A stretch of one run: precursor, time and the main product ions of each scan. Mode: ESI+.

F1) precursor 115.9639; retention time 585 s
102.9442 99; 115.9638 1000

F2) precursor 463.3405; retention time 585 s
151.0723 226; 157.1038 200; 159.1183 188
189.1609 197; 303.2320 249; 429.3322 278
431.3498 241; 447.3519 246; 449.3586 194
463.3396 1000

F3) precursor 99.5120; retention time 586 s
81.0683 51; 88.0047 359; 90.0829 83
92.9986 120; 94.9382 44; 97.0098 1000
98.0096 310

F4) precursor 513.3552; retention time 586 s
143.0898 123; 173.1342 100; 175.1495 113
184.0734 178; 349.2937 96; 409.2946 113
453.3921 123; 457.3754 98; 511.3345 123
513.3577 1000

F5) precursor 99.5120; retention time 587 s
78.9981 812; 87.1085 242; 88.0030 1000
89.0027 258; 97.0106 906; 98.0003 352

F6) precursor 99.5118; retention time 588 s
78.9995 65; 88.0039 470; 89.0009 272
93.0044 72; 93.0108 88; 96.0093 68
97.0100 1000

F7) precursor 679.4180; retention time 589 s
121.1022 20; 179.0839 21; 184.0725 79
205.1573 22; 219.1781 50; 279.3188 20
547.3222 25; 560.4876 21; 677.4141 142
679.4198 1000

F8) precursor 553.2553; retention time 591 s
107.0833 48; 170.1071 51; 211.0683 50
319.1874 64; 326.1766 45; 367.1987 45
508.2926 45; 536.9847 85; 551.3861 46
553.2587 1000

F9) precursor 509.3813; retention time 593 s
121.0982 81; 167.1452 91; 184.0739 155
263.2357 104; 281.2504 107; 299.2519 114
339.2515 320; 507.2938 74; 507.3672 200
509.3831 1000

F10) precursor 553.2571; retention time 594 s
246.9226 102; 405.2270 92; 429.3825 131
515.3610 92; 528.9832 177; 536.9954 220
539.3383 94; 550.2822 96; 550.3672 100
553.2523 1000

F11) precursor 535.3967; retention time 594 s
149.1324 61; 197.1886 56; 219.2122 72
231.2054 77; 339.2483 463; 340.2565 114
341.2551 84; 503.4054 66; 533.3804 198
535.3936 1000

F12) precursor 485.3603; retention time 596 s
123.0806 141; 181.0907 175; 184.0714 165
321.2370 774; 322.2455 286; 449.3609 145
456.2354 182; 459.1211 145; 483.2659 168
485.3574 1000

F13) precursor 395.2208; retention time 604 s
174.9889 391; 189.0064 371; 313.1699 464
331.1770 769; 349.1891 821; 351.1838 327
367.1990 1000; 369.1909 446; 372.2068 794
374.2013 463

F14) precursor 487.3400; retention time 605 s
239.1625 475; 245.1511 612; 246.1547 85
247.1677 251; 263.1622 446; 265.1763 400
273.1831 203; 485.3174 114; 485.3621 200
487.3376 1000

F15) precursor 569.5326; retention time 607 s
95.0837 19; 131.0869 20; 189.0033 18
223.1815 19; 317.2565 34; 527.3121 19
551.5293 29; 552.5381 20; 567.4051 20
569.5316 1000

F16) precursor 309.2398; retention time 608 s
83.0815 126; 129.0724 83; 149.1318 105
151.0771 70; 179.1776 91; 195.1376 63
287.2640 75; 289.2559 81; 307.2235 144
309.2390 1000

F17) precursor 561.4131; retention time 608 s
105.0689 39; 123.1130 59; 337.2369 55
370.3602 52; 525.3090 55; 558.3754 62
559.1315 45; 559.3240 46; 559.4021 182
561.4153 1000

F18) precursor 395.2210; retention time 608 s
184.0736 959; 185.0113 307; 199.0314 217
262.2592 270; 264.2743 280; 331.1801 199
349.1879 717; 351.1872 205; 367.2023 1000
372.1979 276

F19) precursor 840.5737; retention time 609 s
124.9998 83; 184.0733 1000; 185.0758 53
804.5539 112; 820.5444 56; 821.5544 38
822.5589 148; 823.5639 43; 824.5766 71
840.5637 48

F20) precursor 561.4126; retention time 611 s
184.0750 13; 193.1181 9; 505.4344 16
525.3183 11; 543.2991 10; 558.3894 21
559.1259 39; 559.4003 35; 559.4492 15
561.4132 1000

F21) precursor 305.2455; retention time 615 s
95.0826 64; 130.9993 61; 156.0917 115
218.8737 69; 220.9098 86; 225.1755 79
249.1523 71; 272.8748 103; 303.1648 64
305.2468 1000

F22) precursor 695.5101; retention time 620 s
86.0947 150; 146.9846 104; 184.0741 144
410.7705 87; 478.3361 158; 512.4451 891
513.4473 177; 636.4332 286; 637.4442 172
695.5142 1000

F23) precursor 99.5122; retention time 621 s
78.9995 1000; 84.0022 244; 88.0027 834
97.0092 689

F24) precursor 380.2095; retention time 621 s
97.1039 243; 174.9890 518; 184.0719 299
185.0088 249; 337.1655 216; 339.1829 518
341.1808 353; 357.1924 1000; 358.1951 201
359.1884 437

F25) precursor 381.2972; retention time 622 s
184.0740 49; 185.0749 32; 189.0011 38
199.0243 31; 281.2458 37; 338.3435 73
339.1881 83; 341.1766 34; 357.1967 110
381.2981 1000

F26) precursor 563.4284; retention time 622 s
203.0219 28; 247.1675 67; 291.1908 25
339.2508 482; 340.2592 56; 341.2551 33
387.2832 21; 549.4583 23; 561.4150 193
563.4269 1000

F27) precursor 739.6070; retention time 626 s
184.0746 465; 215.1424 24; 361.2786 34
379.3587 22; 381.2987 1000; 382.3026 251
383.3089 32; 602.9488 23; 697.4951 52
736.5934 23

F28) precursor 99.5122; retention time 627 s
78.9986 443; 88.0048 1000; 89.0031 200
97.0099 856; 97.9536 117; 98.0062 700

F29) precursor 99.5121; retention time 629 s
78.9974 80; 79.0939 103; 88.0044 1000
88.9998 415; 97.0089 638; 97.0346 130
98.0024 460

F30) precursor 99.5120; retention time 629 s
78.9992 280; 83.9972 80; 88.0039 434
89.0040 391; 97.0089 1000; 98.0043 239

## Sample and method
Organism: Homo sapiens
Acquired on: maXis 4G
Preparation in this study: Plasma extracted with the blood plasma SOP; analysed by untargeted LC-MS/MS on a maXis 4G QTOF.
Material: blood plasma
Clinical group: healthy
Dataset: Nobel twin study blood plasma
Accession: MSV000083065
